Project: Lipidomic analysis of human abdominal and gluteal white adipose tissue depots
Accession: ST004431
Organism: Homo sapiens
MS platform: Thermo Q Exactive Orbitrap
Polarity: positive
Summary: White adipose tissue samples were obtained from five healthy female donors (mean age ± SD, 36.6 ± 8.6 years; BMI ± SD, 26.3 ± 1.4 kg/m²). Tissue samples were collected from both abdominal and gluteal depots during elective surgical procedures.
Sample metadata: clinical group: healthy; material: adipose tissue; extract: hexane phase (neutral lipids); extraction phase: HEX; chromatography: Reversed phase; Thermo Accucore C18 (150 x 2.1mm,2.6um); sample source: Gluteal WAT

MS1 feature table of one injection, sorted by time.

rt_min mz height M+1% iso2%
2.15 678.4794 2.2e5 36 -
2.15 294.8787 1.2e5 - -
2.15 395.7901 7.9e4 - -
2.15 440.3175 4.6e4 - -
2.15 295.1906 4.3e4 - -
2.15 389.1124 4.0e4 - -
2.15 768.6355 3.6e4 - -
2.15 448.3636 3.1e4 - -
2.20 634.4533 3.3e5 42 -
2.20 368.2799 8.4e4 - -
2.20 367.2482 3.7e4 - -
2.20 421.2906 3.1e4 - -
2.24 590.4272 7.6e5 34 -
2.24 512.4164 6.8e5 28 -
2.24 279.1958 6.6e4 - -
2.24 774.5492 6.1e4 - -
2.24 325.2375 5.8e4 - -
2.24 653.5556 3.6e4 - -
2.29 468.3901 9.9e5 26 -
2.29 403.2331 6.2e5 - -
2.29 425.2151 6.1e5 - -
2.29 597.4412 4.6e5 - -
2.29 553.4150 4.4e5 20 -
2.29 641.4672 4.4e5 24 -
2.29 448.2913 3.3e5 - -
2.29 305.9125 1.7e5 - -
2.29 362.2903 4.1e4 - -
2.29 586.5416 3.7e4 - -
2.29 460.2699 3.6e4 - -
2.29 351.3302 2.8e4 - -
2.33 295.8838 6.7e4 - -
2.33 369.2641 5.9e4 - -
2.33 404.3377 4.8e4 - -
2.33 818.5754 3.9e4 - -
2.33 316.2848 3.6e4 - -
2.33 618.3494 3.5e4 - -
2.33 490.3745 3.1e4 - -
2.38 508.3853 1.4e6 28 -
2.38 424.3637 1.1e6 26 -
2.38 323.2220 1.7e5 - -
